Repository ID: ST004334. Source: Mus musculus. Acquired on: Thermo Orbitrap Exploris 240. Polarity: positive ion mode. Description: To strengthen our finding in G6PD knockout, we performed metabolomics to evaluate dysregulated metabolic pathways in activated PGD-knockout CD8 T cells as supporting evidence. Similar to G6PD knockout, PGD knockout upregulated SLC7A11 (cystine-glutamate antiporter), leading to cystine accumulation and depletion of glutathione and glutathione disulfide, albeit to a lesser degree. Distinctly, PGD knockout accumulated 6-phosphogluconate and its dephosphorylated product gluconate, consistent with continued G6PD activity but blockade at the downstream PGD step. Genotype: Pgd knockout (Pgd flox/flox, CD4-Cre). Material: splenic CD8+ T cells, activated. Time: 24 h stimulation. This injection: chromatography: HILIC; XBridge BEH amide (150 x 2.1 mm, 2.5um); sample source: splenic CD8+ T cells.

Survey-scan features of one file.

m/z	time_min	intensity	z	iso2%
712.568	6.96	1.4e5	-	-
344.041	6.96	1.3e5	-	-
552.559	6.96	9.3e4	-	-
873.575	6.96	8.9e4	-	-
503.051	6.96	6.7e4	-	-
124.087	6.96	5.6e4	-	-
871.578	6.96	5.6e4	-	-
180.037	6.96	5.0e4	-	-
314.544	6.96	4.3e4	-	-
873.076	6.98	6.9e5	-	-
874.074	6.98	6.8e5	-	-
342.044	6.98	6.4e5	-	-
555.056	6.98	5.6e5	1	23
283.050	6.98	5.3e5	-	-
871.079	6.98	4.3e5	-	-
391.053	6.98	2.6e5	-	-
124.040	6.98	2.2e5	-	-
870.080	6.98	2.1e5	-	-
230.047	6.98	1.8e5	-	-
289.041	6.98	1.7e5	-	-
501.053	6.98	1.6e5	-	-
723.052	6.98	1.6e5	-	-
713.566	6.98	1.4e5	-	-
549.065	6.98	1.4e5	-	-
126.037	6.98	1.2e5	-	-
341.045	6.98	1.2e5	-	-
302.196	6.98	1.1e5	1	-
874.573	6.98	1.0e5	1	68
711.570	6.98	1.0e5	-	-
869.082	6.98	1.0e5	-	-
872.576	6.98	8.5e4	-	-
394.049	6.98	7.8e4	-	-
554.556	6.98	7.5e4	-	-
196.067	6.98	7.3e4	-	-
150.112	6.98	6.2e4	-	-
390.054	6.98	5.3e4	-	-
868.084	6.98	3.4e4	-	-
397.044	6.98	3.4e4	-	-
249.070	6.98	3.4e4	-	-
870.579	6.98	3.3e4	-	-
287.044	7.00	6.2e5	-	-
393.050	7.00	2.8e5	-	-
232.044	7.00	2.3e5	-	-
418.553	7.00	2.2e5	-	-
499.056	7.00	2.1e5	-	-
420.550	7.00	1.7e5	-	-
497.060	7.00	1.6e5	-	-
445.055	7.00	1.5e5	-	-
714.565	7.00	1.4e5	1	49
395.047	7.00	1.3e5	-	-
392.052	7.00	1.2e5	-	-
234.041	7.00	1.0e5	-	-
553.557	7.00	9.1e4	-	-
194.070	7.00	7.3e4	-	-
416.556	7.00	7.2e4	-	-
450.048	7.00	6.5e4	-	-
555.555	7.00	4.8e4	1	28
603.065	7.00	4.6e4	-	-
286.044	7.00	3.8e4	-	-
368.546	7.00	3.7e4	-	-
345.002	7.00	3.2e4	-	-
446.054	7.01	3.5e5	1	53
444.057	7.01	2.8e5	-	-
419.552	7.01	2.1e5	-	-
417.555	7.01	1.6e5	-	-
171.043	7.01	1.3e5	-	-
183.034	7.01	1.1e5	-	-
607.059	7.01	9.3e4	1	63
421.549	7.01	8.2e4	1	16
551.560	7.01	7.4e4	-	-
606.061	7.01	5.7e4	-	-
495.063	7.01	5.5e4	-	-
558.051	7.01	5.0e4	1	-
178.040	7.01	4.8e4	-	-
604.063	7.01	3.6e4	-	-
717.559	7.01	3.5e4	1	-
525.557	7.01	3.4e4	-	-
545.207	7.03	1.7e5	1	-
717.044	7.03	8.6e4	-	-
709.058	7.03	8.6e4	-	-
442.060	7.03	7.5e4	-	-
819.074	7.03	5.8e4	-	-
821.070	7.03	5.3e4	-	-
482.141	7.03	5.2e4	1	-
130.050	7.03	5.0e4	-	-
443.058	7.03	4.5e4	-	-
817.077	7.03	4.3e4	-	-
343.005	7.03	4.3e4	-	-
140.143	7.03	3.8e4	-	-
823.069	7.03	3.8e4	-	-
210.196	7.03	3.8e4	-	-
202.078	7.07	6.8e5	-	-
687.217	7.09	4.3e4	-	-
154.017	7.11	6.2e4	-	-
510.169	7.11	3.6e4	1	-
136.048	7.19	3.7e5	-	-
263.096	7.19	3.6e5	-	-
176.164	7.19	5.7e4	-	-
550.162	7.19	5.6e4	1	-
466.316	7.19	3.2e4	1	-
146.117	7.22	5.0e4	-	-
268.104	7.22	5.0e4	1	-
194.006	7.24	5.7e4	-	-
195.093	7.24	3.4e4	-	-
298.186	7.24	3.2e4	-	-
249.107	7.27	2.5e5	-	-
307.065	7.27	3.8e4	-	-
339.141	7.27	3.4e4	1	-
228.123	7.27	3.4e4	-	-
137.046	7.30	4.5e5	-	-
172.119	7.30	4.3e5	1	-
152.022	7.30	1.8e5	-	-
371.167	7.30	5.3e4	1	-
182.190	7.30	3.7e4	-	-
289.046	7.30	3.4e4	-	-
217.014	7.30	3.3e4	-	-
250.105	7.33	1.3e5	1	-
166.072	7.33	6.8e4	-	-
159.028	7.36	4.4e5	1	-
260.185	7.36	9.1e4	1	-
272.086	7.36	4.9e4	-	-
192.138	7.36	4.3e4	-	-
156.138	7.36	3.3e4	-	-
175.001	7.39	9.6e4	-	-
181.009	7.39	4.3e4	-	-
454.110	7.42	6.5e4	1	9
151.096	7.44	3.8e5	-	-
210.133	7.44	1.0e5	-	-
144.927	7.44	4.7e4	-	-
231.047	7.44	4.1e4	-	-
128.953	7.47	2.1e5	-	-
202.078	7.50	5.1e5	-	-
122.081	7.50	1.2e5	-	-
146.027	7.50	9.1e4	-	-
203.015	7.52	3.9e5	-	-
181.033	7.55	3.0e5	-	-
144.982	7.57	5.2e5	-	-
186.185	7.57	2.2e5	1	-
260.973	7.57	7.1e4	-	-
197.128	7.57	4.8e4	-	-
348.176	7.60	1.5e5	-	-
534.121	7.60	4.6e4	1	-
239.001	7.60	4.6e4	-	-
202.078	7.62	5.2e5	-	-
146.980	7.62	2.4e5	-	-
161.038	7.62	2.4e5	-	-
157.083	7.62	2.0e5	-	-
290.123	7.62	1.9e5	1	-
312.105	7.62	1.1e5	1	-
238.992	7.62	8.6e4	-	-
476.976	7.62	5.0e4	-	-
181.033	7.65	6.0e5	1	-
383.041	7.65	2.0e5	1	-
361.059	7.65	2.0e5	1	-
159.051	7.65	1.5e5	-	-
218.989	7.65	1.0e5	-	-
197.007	7.65	5.1e4	-	-
339.077	7.65	4.1e4	-	-
399.014	7.65	3.9e4	-	-
132.102	7.67	2.3e5	-	-
555.124	7.67	5.2e4	1	-
137.068	7.70	2.5e5	-	-
173.078	7.70	2.3e5	-	-
224.997	7.70	4.2e4	-	-
189.073	7.72	7.8e4	-	-
144.982	7.77	6.3e5	-	-
151.096	7.77	4.2e5	-	-
161.038	7.77	2.9e5	-	-
146.980	7.77	2.8e5	-	-
128.953	7.77	2.7e5	-	-
187.144	7.77	2.0e5	1	-
157.084	7.82	2.3e5	-	-
233.915	7.82	1.5e5	-	-
235.913	7.82	1.2e5	-	-
294.227	7.82	8.8e4	1	-
186.008	7.82	4.5e4	-	-
128.953	7.84	3.1e5	-	-
216.113	7.84	5.1e4	-	-
161.038	7.89	4.0e5	1	3
286.151	7.89	3.4e5	1	2
228.098	7.89	1.2e5	1	-
250.080	7.91	1.1e5	1	-
128.953	7.98	3.4e5	-	-
179.035	7.98	1.9e5	-	-
144.927	7.98	9.2e4	-	-
168.946	8.00	4.8e4	-	-
145.047	8.02	1.2e5	-	-
252.939	8.04	4.7e4	-	-
310.168	8.06	5.3e4	-	-
234.918	8.06	3.7e4	-	-
206.117	8.06	3.5e4	-	-
265.071	8.08	2.5e5	1	-
392.246	8.08	2.0e5	-	-
146.980	8.10	3.3e5	-	-
353.101	8.10	8.3e4	-	-
367.094	8.10	5.6e4	-	-
123.964	8.10	5.2e4	-	-
435.036	8.10	4.0e4	-	-
272.113	8.10	3.8e4	-	-
195.117	8.10	3.5e4	-	-
219.080	8.10	3.4e4	-	-
151.096	8.11	6.3e5	1	2
133.086	8.11	2.6e5	1	-
174.160	8.11	1.7e5	-	-
419.062	8.11	1.6e5	1	-
362.089	8.11	1.0e5	-	-
324.184	8.11	8.3e4	-	-
180.138	8.11	7.9e4	-	-
294.173	8.11	7.1e4	-	-
143.118	8.11	3.4e4	-	-
247.061	8.11	3.4e4	-	-
122.096	8.13	3.7e5	-	-
339.133	8.13	1.9e5	1	-
348.177	8.13	1.7e5	1	-
379.070	8.13	1.5e5	1	-
121.966	8.13	1.3e5	-	-
212.149	8.13	1.2e5	-	-
413.054	8.13	6.2e4	-	-
146.117	8.13	6.1e4	-	-
135.101	8.13	5.6e4	-	-
168.123	8.13	5.6e4	-	-
173.128	8.13	5.3e4	-	-
397.080	8.15	3.4e5	1	5
305.163	8.15	2.8e5	1	-
178.159	8.15	1.6e5	1	-
186.221	8.15	1.4e5	1	-
359.125	8.15	7.1e4	-	-
190.143	8.15	7.0e4	-	-
395.195	8.15	6.3e4	-	-
304.166	8.15	5.8e4	-	-
127.098	8.15	5.7e4	-	-
207.159	8.15	4.1e4	-	-
753.162	8.15	3.7e4	1	-
122.081	8.17	2.2e5	-	-
281.048	8.17	6.3e4	-	-
373.062	8.17	5.5e4	-	-
446.260	8.17	5.1e4	-	-
185.164	8.17	3.7e4	-	-
202.078	8.18	6.6e5	-	-
357.088	8.18	4.6e5	-	-
132.102	8.18	3.7e5	-	-
709.197	8.18	1.4e5	1	-
402.233	8.18	1.1e5	1	-
177.112	8.18	8.1e4	-	-
731.179	8.18	6.8e4	1	-
184.180	8.18	6.7e4	-	-
506.278	8.18	5.2e4	-	-
180.102	8.18	4.1e4	-	-
500.152	8.18	3.4e4	-	-
337.142	8.18	3.4e4	-	-
309.127	8.20	3.6e5	1	4
391.072	8.20	3.2e5	1	8
160.043	8.20	2.5e5	-	-
358.207	8.20	2.2e5	1	-
381.111	8.20	1.9e5	1	-
257.178	8.20	6.9e4	-	-
452.221	8.20	5.8e4	1	-
190.107	8.20	5.7e4	-	-
191.164	8.20	3.9e4	-	-
771.172	8.20	3.6e4	1	-
439.165	8.20	3.4e4	-	-
144.065	8.20	3.4e4	-	-
245.095	8.22	4.6e5	1	-
727.208	8.22	1.9e5	1	-
705.226	8.22	1.4e5	1	-
267.077	8.22	1.1e5	1	-
367.180	8.22	9.6e4	1	-
319.223	8.22	7.2e4	-	-
749.190	8.22	6.8e4	1	-
227.659	8.22	6.6e4	-	-
610.184	8.22	4.7e4	1	-
239.114	8.22	3.8e4	-	-
319.136	8.22	3.3e4	-	-
157.133	8.23	3.6e5	1	-
314.181	8.23	3.0e5	1	-
139.123	8.23	1.9e5	-	-
557.206	8.23	1.3e5	1	-
594.209	8.23	1.3e5	1	-
297.154	8.23	8.1e4	-	-
202.107	8.23	7.3e4	-	-
518.195	8.23	5.3e4	-	-
210.196	8.23	4.9e4	-	-
244.154	8.23	4.8e4	-	-
486.188	8.23	4.5e4	-	-
410.174	8.23	4.4e4	-	-
424.208	8.23	4.4e4	-	-
125.107	8.23	3.5e4	-	-
303.149	8.25	6.0e5	1	4
258.074	8.25	5.3e5	1	7
461.211	8.25	4.2e5	1	-
189.074	8.25	3.4e5	-	-
393.250	8.25	3.7e4	-	-
253.128	8.27	2.3e5	1	-
270.154	8.27	1.4e5	1	-
298.186	8.27	4.1e4	-	-
616.191	8.27	4.0e4	-	-
376.188	8.27	3.5e4	-	-
275.110	8.28	1.1e5	-	-
358.091	8.28	6.8e4	-	-
424.192	8.28	4.5e4	-	-
355.207	8.28	3.8e4	-	-
240.180	8.30	1.1e5	-	-
311.181	8.32	1.8e5	1	-
264.082	8.32	5.9e4	-	-
166.080	8.34	4.9e4	-	-
231.084	8.35	9.6e4	-	-
243.053	8.35	7.5e4	-	-
146.060	8.35	3.7e4	-	-
149.060	8.37	2.0e5	1	-
227.079	8.37	1.4e5	1	-
209.102	8.37	8.0e4	-	-
436.122	8.37	4.8e4	1	-
181.979	8.37	3.3e4	-	-
131.049	8.39	2.1e5	1	-
282.027	8.39	2.1e5	1	37
249.061	8.39	1.8e5	1	-
267.155	8.39	1.0e5	1	-
287.021	8.41	1.2e5	1	48
166.081	8.41	9.8e4	-	-
166.091	8.41	9.2e4	-	-
397.111	8.41	7.9e4	1	-
175.985	8.41	5.7e4	-	-
226.024	8.41	4.6e4	-	-
362.083	8.41	3.8e4	-	-
210.050	8.43	3.8e5	1	-
284.207	8.43	4.6e4	-	-
166.089	8.47	2.1e5	-	-
158.117	8.47	4.9e4	-	-
140.002	8.49	3.7e5	1	-
250.042	8.49	7.9e4	1	-
316.014	8.49	3.8e4	-	-
199.001	8.51	2.5e5	-	-
166.082	8.51	5.6e4	-	-
179.035	8.53	6.5e5	-	-
181.029	8.53	1.8e5	-	-
128.953	8.53	1.6e5	-	-
204.995	8.55	1.2e5	-	-
220.069	8.55	7.0e4	-	-
206.991	8.55	6.4e4	-	-
209.092	8.55	4.7e4	-	-
208.990	8.55	3.9e4	-	-
144.927	8.55	3.3e4	-	-
168.063	8.62	5.1e4	-	-
363.126	8.64	7.2e4	1	-
358.095	8.64	3.6e4	-	-
176.066	8.66	2.8e5	-	-
269.966	8.66	8.1e4	-	-
200.023	8.68	1.4e5	-	-
192.024	8.68	6.4e4	-	-
230.070	8.68	4.6e4	-	-
253.176	8.70	3.9e5	1	-
132.098	8.70	1.1e5	-	-
267.968	8.70	9.9e4	-	-
329.142	8.74	1.2e5	1	-
216.058	8.74	8.8e4	-	-
158.012	8.74	7.5e4	-	-
142.035	8.74	7.5e4	-	-
745.268	8.74	3.6e4	1	-
176.066	8.76	4.0e5	1	-
285.178	8.76	1.6e5	1	-
170.058	8.76	5.5e4	-	-
144.982	8.78	4.0e5	-	-
302.146	8.80	1.2e5	-	-
327.090	8.80	7.7e4	-	-
178.122	8.80	4.7e4	-	-
305.108	8.80	4.6e4	-	-
253.037	8.82	3.1e5	-	-
255.035	8.82	1.4e5	1	-
244.093	8.82	9.9e4	1	-
266.075	8.82	6.1e4	-	-
227.658	8.82	4.7e4	-	-
235.050	8.82	4.0e4	-	-
132.095	8.82	3.7e4	-	-
152.032	8.83	5.3e5	-	-
248.043	8.83	3.5e5	1	36
171.076	8.83	4.3e4	-	-
174.014	8.86	5.5e5	1	-
319.030	8.86	7.4e4	-	-
326.217	8.86	4.1e4	-	-
411.104	8.86	3.9e4	1	-
261.144	8.88	3.4e5	1	-
428.134	8.88	3.4e4	-	-
132.098	8.90	1.6e5	-	-
539.159	8.90	1.1e5	1	-
146.081	8.90	9.4e4	-	-
476.063	8.90	8.9e4	-	-
133.099	8.90	6.5e4	-	-
188.103	8.90	5.6e4	-	-
792.289	8.90	3.8e4	-	-
339.127	8.90	3.3e4	-	-
152.032	8.91	7.0e5	1	-
130.050	8.91	4.9e5	1	-
410.117	8.91	2.8e5	1	-
813.219	8.91	2.7e5	1	12
259.092	8.91	1.9e5	1	-
432.099	8.91	1.8e5	1	-
583.123	8.91	1.1e5	1	-
561.141	8.91	1.0e5	1	-
297.048	8.91	8.9e4	1	-
238.093	8.91	3.4e4	-	-
